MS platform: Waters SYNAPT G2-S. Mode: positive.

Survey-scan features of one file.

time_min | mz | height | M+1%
13.85 | 840.1458 | 3.8e3 | 157
13.85 | 800.3304 | 3.7e3 | 192
13.85 | 849.4127 | 3.7e3 | 85
13.85 | 765.0920 | 3.6e3 | -
13.85 | 840.2058 | 3.5e3 | -
13.91 | 800.6167 | 7.2e3 | -
13.91 | 801.3817 | 7.1e3 | -
13.91 | 755.8686 | 6.0e3 | -
13.91 | 805.7994 | 5.6e3 | -
13.91 | 840.7502 | 5.4e3 | 96
13.91 | 799.9041 | 5.1e3 | -
13.91 | 842.5984 | 5.1e3 | -
13.91 | 840.9050 | 5.0e3 | 67
13.91 | 841.5998 | 4.6e3 | -
13.99 | 770.2791 | 7.3e3 | -
13.99 | 770.3774 | 6.2e3 | -
13.99 | 809.0416 | 5.8e3 | 69
13.99 | 770.2309 | 5.5e3 | -
13.99 | 835.0936 | 4.4e3 | -
13.99 | 770.3616 | 3.5e3 | -
14.13 | 835.7272 | 3.5e3 | -
14.20 | 808.8831 | 4.9e3 | -
14.20 | 833.4353 | 4.1e3 | -
14.20 | 761.6903 | 4.0e3 | -
14.20 | 809.8451 | 3.2e3 | -
14.20 | 846.4016 | 3.0e3 | -
14.20 | 807.2814 | 2.5e3 | -
14.28 | 814.6770 | 5.4e3 | -
14.28 | 842.0128 | 4.2e3 | -
14.28 | 848.3404 | 3.5e3 | -
14.28 | 843.4225 | 3.4e3 | -
14.28 | 793.3844 | 3.3e3 | -
14.28 | 848.5707 | 3.2e3 | -
14.28 | 779.6081 | 3.2e3 | -
14.28 | 762.7002 | 3.1e3 | -
14.34 | 814.1974 | 4.2e3 | -
14.34 | 848.4174 | 3.8e3 | -
14.34 | 819.1431 | 3.5e3 | -
14.34 | 848.4527 | 3.3e3 | -
14.34 | 837.1440 | 3.2e3 | -
14.34 | 810.3900 | 3.0e3 | -
14.34 | 825.0896 | 2.7e3 | -
14.34 | 818.3874 | 2.5e3 | -
14.40 | 809.4209 | 2.8e3 | -
14.49 | 848.2029 | 2.6e3 | -
14.55 | 822.4270 | 7.2e3 | -
14.55 | 820.0493 | 6.3e3 | -
14.55 | 820.3012 | 5.1e3 | -
14.55 | 845.9570 | 4.2e3 | -
14.55 | 847.3425 | 3.5e3 | -
14.55 | 845.7556 | 3.4e3 | -
14.55 | 763.1666 | 3.2e3 | -
14.55 | 820.4092 | 3.2e3 | -
14.55 | 843.7905 | 2.7e3 | -
14.55 | 820.5987 | 2.7e3 | -
14.63 | 843.0923 | 3.8e3 | -
14.63 | 775.2036 | 3.2e3 | -
14.63 | 832.2244 | 2.9e3 | -
14.63 | 348.0688 | 2.6e3 | -
14.69 | 651.1109 | 4.5e3 | -
14.69 | 829.0620 | 4.1e3 | -
14.69 | 635.1378 | 3.3e3 | -
14.69 | 827.0621 | 3.2e3 | 92
14.69 | 769.1442 | 3.0e3 | -
14.69 | 484.1134 | 2.5e3 | -
14.69 | 819.6031 | 2.4e3 | -
14.69 | 136.0618 | 2.4e3 | -
14.77 | 172.1080 | 6.4e3 | -
14.77 | 764.7528 | 5.0e3 | -
14.77 | 765.5812 | 4.4e3 | -
14.77 | 761.9030 | 3.6e3 | 78
14.77 | 828.6865 | 3.1e3 | -
14.77 | 779.7005 | 2.9e3 | -
14.77 | 773.3848 | 2.8e3 | -
14.77 | 810.4149 | 2.5e3 | -
14.77 | 811.2955 | 2.4e3 | -
14.77 | 821.7592 | 2.3e3 | -
14.84 | 763.3782 | 5.4e3 | -
14.84 | 814.0462 | 4.1e3 | -
14.84 | 128.0707 | 3.4e3 | -
14.84 | 828.8674 | 3.3e3 | -
14.84 | 819.4142 | 2.5e3 | -
14.84 | 838.4455 | 2.4e3 | -
14.84 | 817.4035 | 2.3e3 | -
14.84 | 769.4195 | 2.3e3 | -
14.90 | 814.5979 | 4.3e3 | -
14.90 | 158.0924 | 3.9e3 | -
14.90 | 762.0710 | 3.4e3 | -
14.90 | 794.3391 | 2.6e3 | -
14.98 | 846.0569 | 4.1e3 | -
14.98 | 788.1553 | 3.3e3 | -
14.98 | 832.4279 | 3.0e3 | -
14.98 | 614.1587 | 3.0e3 | -
15.04 | 404.1731 | 6.4e3 | -
15.04 | 360.1841 | 3.3e3 | -
15.04 | 803.8796 | 1.9e3 | -
15.13 | 543.1293 | 4.1e3 | -
15.13 | 846.3617 | 2.1e3 | -
15.19 | 619.2525 | 4.7e3 | -
15.27 | 246.1806 | 7.3e3 | -
15.27 | 162.1125 | 3.6e3 | -
15.27 | 476.2761 | 2.5e3 | -
15.27 | 133.0973 | 2.2e3 | -
15.27 | 385.7246 | 2.0e3 | -
15.27 | 115.0866 | 1.7e3 | -
15.27 | 824.5504 | 1.6e3 | -
15.33 | 412.2467 | 3.1e3 | -
15.33 | 330.1646 | 1.5e3 | -
15.33 | 665.1556 | 1.0e3 | -
15.33 | 320.2166 | 8.5e2 | -
15.39 | 380.0935 | 2.3e3 | -
15.39 | 381.0780 | 2.2e3 | -
15.39 | 307.0425 | 1.8e3 | -
15.39 | 296.0651 | 1.4e3 | -
15.39 | 296.1690 | 1.0e3 | -
15.39 | 104.1071 | 9.6e2 | -
15.39 | 343.2939 | 7.4e2 | -
15.47 | 510.7982 | 2.6e3 | 65
15.47 | 442.7532 | 2.5e3 | 48
15.47 | 447.1342 | 1.8e3 | -
15.47 | 308.2180 | 1.6e3 | -
15.47 | 519.1778 | 9.8e2 | -
15.47 | 747.5808 | 8.2e2 | -
15.47 | 166.1071 | 8.0e2 | -
15.53 | 799.6222 | 2.1e3 | 59
15.53 | 551.3250 | 1.3e3 | -
15.53 | 811.6065 | 8.3e2 | -
15.53 | 837.6138 | 7.2e2 | -
15.53 | 194.1169 | 6.9e2 | -
15.61 | 813.6305 | 6.1e3 | 47
15.61 | 761.5993 | 2.3e3 | 57
15.61 | 773.5985 | 1.8e3 | 62
15.61 | 788.6032 | 1.4e3 | -
15.61 | 613.1860 | 1.4e3 | -
15.61 | 799.6104 | 1.3e3 | -
15.61 | 759.5749 | 1.0e3 | -
15.61 | 344.0144 | 7.8e2 | -
15.61 | 194.8863 | 6.3e2 | -
15.67 | 789.6348 | 6.9e3 | 62
15.67 | 827.6471 | 6.9e3 | 51
15.67 | 801.6311 | 6.4e3 | 50
15.67 | 787.6147 | 4.5e3 | 39
15.67 | 775.6173 | 3.8e3 | 41
15.67 | 839.6450 | 3.4e3 | 53
15.67 | 375.2223 | 3.3e3 | 19
15.67 | 489.0531 | 2.0e3 | 50
15.67 | 505.1037 | 1.9e3 | -
15.67 | 825.6347 | 9.8e2 | -
15.67 | 191.0011 | 9.2e2 | -
15.67 | 761.6127 | 6.8e2 | -
15.67 | 224.1282 | 6.5e2 | -
15.67 | 290.0141 | 5.1e2 | -
15.75 | 820.7333 | 3.8e3 | 49
15.75 | 221.0839 | 3.6e3 | 25
15.75 | 326.9649 | 3.6e3 | 32
15.75 | 416.0353 | 3.4e3 | -
15.75 | 268.9776 | 2.6e3 | -
15.75 | 400.9833 | 1.8e3 | 40
15.75 | 267.9988 | 1.6e3 | -
15.75 | 535.4694 | 1.1e3 | -
15.75 | 781.7071 | 1.0e3 | -
15.75 | 754.6871 | 1.0e3 | -
15.75 | 807.7145 | 9.5e2 | -
15.75 | 599.4987 | 9.2e2 | -
15.75 | 577.1226 | 9.2e2 | 56
15.75 | 832.7343 | 8.9e2 | -
15.75 | 291.9931 | 8.6e2 | -
15.75 | 268.9949 | 8.0e2 | -
15.75 | 521.4554 | 8.0e2 | -
15.75 | 365.2756 | 6.4e2 | -
15.75 | 325.9866 | 5.5e2 | -
15.75 | 193.0347 | 4.9e2 | -
15.81 | 415.0349 | 7.5e3 | -
15.81 | 207.0319 | 5.4e3 | 20
15.81 | 808.7347 | 4.9e3 | 53
15.81 | 503.1050 | 4.6e3 | -
15.81 | 782.7181 | 3.7e3 | 54
15.81 | 834.7482 | 3.5e3 | 60
15.81 | 794.7173 | 3.3e3 | 64
15.81 | 504.1059 | 2.8e3 | -
15.81 | 846.7494 | 2.4e3 | 55
15.81 | 768.7006 | 2.2e3 | 51
15.81 | 209.0103 | 2.1e3 | -
15.81 | 827.6988 | 1.7e3 | 66
15.81 | 847.6876 | 1.7e3 | 49
15.81 | 369.3511 | 1.1e3 | -
15.81 | 575.4949 | 1.0e3 | -
15.81 | 806.7106 | 1.0e3 | -
15.81 | 766.6861 | 9.6e2 | -
15.81 | 308.0248 | 8.7e2 | -
15.81 | 506.1007 | 8.0e2 | -
15.81 | 773.6505 | 7.4e2 | -
15.81 | 563.4949 | 7.4e2 | -
15.81 | 495.4377 | 7.2e2 | -
15.81 | 195.1223 | 6.9e2 | -
15.81 | 834.6739 | 6.6e2 | -
15.87 | 822.7486 | 6.7e3 | 61
15.87 | 796.7340 | 6.5e3 | 49
15.87 | 266.9984 | 4.6e3 | -
15.87 | 523.4699 | 3.6e3 | 31
15.87 | 549.4851 | 3.0e3 | 37
15.87 | 417.0331 | 2.2e3 | 26
15.87 | 223.0633 | 2.1e3 | -
15.87 | 509.4532 | 1.7e3 | -
15.87 | 601.5142 | 1.4e3 | -
15.87 | 689.1926 | 1.3e3 | -
15.87 | 371.0998 | 1.3e3 | 38
15.87 | 563.5019 | 1.3e3 | 56
15.87 | 801.6866 | 1.2e3 | -
15.87 | 825.6872 | 1.2e3 | 59
15.87 | 209.1635 | 1.1e3 | -
15.87 | 368.4223 | 1.1e3 | -
15.87 | 265.0190 | 1.1e3 | -
15.87 | 192.9800 | 9.5e2 | -
15.87 | 357.0114 | 9.3e2 | -
15.87 | 640.5821 | 9.1e2 | -
15.87 | 780.7104 | 8.7e2 | -
15.87 | 787.6664 | 8.6e2 | -
15.87 | 813.6949 | 8.6e2 | -
15.87 | 445.0815 | 7.9e2 | -
15.87 | 445.2618 | 5.1e2 | -
15.87 | 223.0267 | 4.7e2 | -
15.95 | 810.7493 | 6.6e3 | 51
15.95 | 836.7626 | 5.6e3 | 52
15.95 | 848.7630 | 5.5e3 | 59
15.95 | 537.4850 | 3.7e3 | 36
15.95 | 811.7446 | 2.9e3 | -
15.95 | 324.9851 | 1.7e3 | -
15.95 | 815.7034 | 1.6e3 | 39
15.95 | 371.0652 | 1.5e3 | -
15.95 | 841.7227 | 1.4e3 | -
15.95 | 297.0451 | 1.3e3 | -
15.95 | 237.0787 | 1.2e3 | -
15.95 | 445.1196 | 1.2e3 | -
15.95 | 282.9928 | 7.7e2 | -
15.95 | 591.5320 | 7.4e2 | -
15.95 | 761.5884 | 7.1e2 | -
15.95 | 192.9820 | 6.8e2 | -
15.95 | 248.0572 | 6.3e2 | -
15.95 | 835.5805 | 5.8e2 | -
15.95 | 795.7335 | 5.6e2 | -
15.95 | 252.1947 | 4.8e2 | -
16.01 | 824.7634 | 6.9e3 | 56
16.01 | 551.5006 | 5.9e3 | 39
16.01 | 577.5168 | 4.2e3 | 38
16.01 | 603.5319 | 2.5e3 | 46
16.01 | 565.5160 | 2.3e3 | -
16.01 | 829.7137 | 2.0e3 | 51
16.01 | 575.5021 | 1.4e3 | -
16.01 | 668.6133 | 1.4e3 | 55
16.01 | 825.7571 | 1.1e3 | -
16.01 | 605.5452 | 9.6e2 | -
16.01 | 262.1775 | 8.6e2 | -
16.01 | 475.0022 | 7.8e2 | -
16.01 | 211.9127 | 5.6e2 | -
16.01 | 209.9142 | 5.4e2 | -
16.01 | 774.5926 | 5.1e2 | -
16.09 | 838.7827 | 3.4e3 | 63
16.09 | 579.5302 | 1.8e3 | -
16.09 | 664.4586 | 1.4e3 | -
16.09 | 829.7216 | 1.3e3 | 75
16.09 | 827.6363 | 9.1e2 | -
16.09 | 844.7414 | 7.2e2 | -
16.09 | 768.6954 | 6.6e2 | -
16.09 | 732.5362 | 5.6e2 | -
16.09 | 236.1645 | 4.7e2 | -
16.09 | 638.6072 | 4.4e2 | -
16.15 | 813.6168 | 1.0e3 | -
16.15 | 179.0352 | 9.1e2 | -
16.15 | 760.5843 | 6.6e2 | -
16.15 | 309.2201 | 5.7e2 | -
16.15 | 765.6634 | 5.2e2 | -
16.15 | 773.5681 | 3.9e2 | -
16.23 | 522.5936 | 1.8e3 | 40
16.23 | 668.6169 | 1.6e3 | 48
16.23 | 224.0631 | 7.1e2 | -
16.23 | 382.2523 | 5.5e2 | -
16.23 | 227.2040 | 5.0e2 | -
16.23 | 451.3631 | 4.1e2 | -
16.29 | 822.7425 | 1.5e3 | -
16.29 | 512.4124 | 9.4e2 | -
16.29 | 227.2000 | 9.1e2 | -
16.29 | 813.6017 | 6.4e2 | -
16.29 | 284.0499 | 5.8e2 | -
16.29 | 372.0642 | 5.2e2 | -
16.29 | 413.2644 | 4.8e2 | -
16.35 | 751.2303 | 2.8e3 | -
16.35 | 696.6473 | 1.2e3 | 48
16.35 | 150.1126 | 8.8e2 | -
16.35 | 839.6510 | 8.1e2 | -
16.35 | 847.6875 | 6.6e2 | -
16.35 | 521.1352 | 5.6e2 | -
16.35 | 401.2362 | 5.2e2 | -
16.35 | 760.5633 | 5.2e2 | -
16.35 | 777.5670 | 4.1e2 | -
16.35 | 772.6151 | 3.8e2 | -
16.43 | 818.6523 | 8.8e2 | -
16.43 | 297.2165 | 8.6e2 | -
16.43 | 120.9823 | 8.6e2 | -
16.43 | 465.3429 | 8.3e2 | -
16.43 | 693.1798 | 7.8e2 | -
16.43 | 832.6348 | 6.4e2 | -
16.43 | 717.5117 | 6.1e2 | -
16.43 | 282.2066 | 5.5e2 | -
16.43 | 521.4548 | 5.5e2 | -
16.49 | 689.1957 | 1.9e3 | 37
16.49 | 280.1899 | 7.3e2 | -
16.49 | 810.7610 | 6.7e2 | -
16.49 | 577.1267 | 6.5e2 | -
16.49 | 746.5494 | 6.4e2 | -
16.49 | 836.7511 | 5.7e2 | -
16.49 | 180.1019 | 5.1e2 | -
16.49 | 801.6483 | 5.0e2 | -
16.49 | 665.4613 | 5.0e2 | -
16.49 | 737.6406 | 4.4e2 | -
16.49 | 489.2914 | 4.0e2 | -
16.49 | 728.5871 | 3.8e2 | -
16.49 | 576.5036 | 3.7e2 | -
16.57 | 752.2336 | 1.7e3 | -
16.57 | 838.2287 | 1.0e3 | -
16.57 | 786.5875 | 9.1e2 | -
16.57 | 815.6617 | 8.6e2 | -
16.57 | 486.5079 | 7.9e2 | -
16.57 | 792.6670 | 7.8e2 | -
16.57 | 222.0837 | 7.7e2 | -
16.57 | 520.1360 | 6.7e2 | -
16.57 | 325.2111 | 5.4e2 | -
16.57 | 284.2938 | 4.7e2 | -
16.57 | 779.1410 | 4.2e2 | -
16.63 | 837.2380 | 2.1e3 | -
16.63 | 788.6110 | 1.2e3 | -
16.63 | 186.1852 | 8.0e2 | -
16.63 | 759.5635 | 7.6e2 | -
16.63 | 429.2400 | 6.4e2 | -
16.63 | 732.5428 | 5.9e2 | -
16.63 | 540.4482 | 5.5e2 | -
16.63 | 651.1377 | 4.6e2 | -
16.63 | 563.0719 | 4.3e2 | -
16.63 | 315.1757 | 3.5e2 | -
16.71 | 664.4535 | 2.4e3 | -
16.71 | 209.1644 | 1.7e3 | -
16.71 | 307.2002 | 1.0e3 | -
16.71 | 839.6242 | 8.3e2 | -
16.71 | 261.1283 | 7.4e2 | -
16.71 | 292.1911 | 7.1e2 | -
16.71 | 224.1642 | 7.1e2 | -
16.71 | 371.3255 | 6.1e2 | -
16.77 | 551.6295 | 4.6e3 | 21
16.77 | 242.2835 | 1.3e3 | -
16.77 | 831.6870 | 1.2e3 | -
16.77 | 796.7436 | 8.4e2 | -
16.77 | 267.9976 | 7.9e2 | -
16.77 | 194.1169 | 5.8e2 | -
16.77 | 282.2771 | 4.4e2 | -
16.77 | 761.6012 | 4.2e2 | -
16.77 | 324.2022 | 4.2e2 | -
16.83 | 538.1614 | 2.5e3 | -
16.83 | 371.0630 | 1.6e3 | -
16.83 | 787.6034 | 1.2e3 | -
16.83 | 794.7207 | 8.0e2 | -
16.83 | 238.1797 | 7.8e2 | -
16.83 | 327.0768 | 7.0e2 | -
16.83 | 195.1127 | 6.7e2 | -
16.83 | 407.3354 | 6.7e2 | -
16.83 | 322.2150 | 6.2e2 | -
16.83 | 252.1969 | 6.0e2 | -
16.83 | 841.6431 | 5.7e2 | -
16.83 | 299.1621 | 5.5e2 | -
16.83 | 710.1913 | 5.2e2 | -
16.83 | 223.1439 | 5.1e2 | -
16.83 | 695.5890 | 4.5e2 | -
16.91 | 837.2179 | 1.0e3 | -
16.91 | 693.1721 | 1.0e3 | -
16.91 | 764.2134 | 9.8e2 | -
16.91 | 806.7215 | 5.5e2 | -
16.97 | 291.9937 | 7.2e2 | -
16.97 | 750.5273 | 7.0e2 | -
16.97 | 391.3404 | 7.0e2 | -
16.97 | 505.0963 | 6.8e2 | -
16.97 | 768.7075 | 5.3e2 | -
16.97 | 248.0585 | 4.9e2 | -
16.97 | 802.6389 | 4.5e2 | -
16.97 | 790.5883 | 4.4e2 | -
16.97 | 578.6567 | 4.3e2 | -
17.05 | 283.2591 | 6.2e2 | -
17.05 | 262.1794 | 6.0e2 | -
17.05 | 829.6473 | 5.9e2 | -
17.05 | 236.1647 | 5.5e2 | -
17.05 | 526.4259 | 5.1e2 | -
17.05 | 193.1453 | 5.1e2 | -
17.05 | 208.1334 | 4.9e2 | -
17.05 | 811.5968 | 4.7e2 | -
17.05 | 357.2106 | 4.4e2 | -
17.05 | 328.9642 | 3.7e2 | -
17.05 | 272.2586 | 3.7e2 | -
17.11 | 206.1171 | 1.2e3 | -
17.11 | 710.2015 | 1.2e3 | -
17.11 | 430.3892 | 1.0e3 | -
17.11 | 607.3890 | 1.0e3 | -
17.11 | 313.2730 | 6.7e2 | -
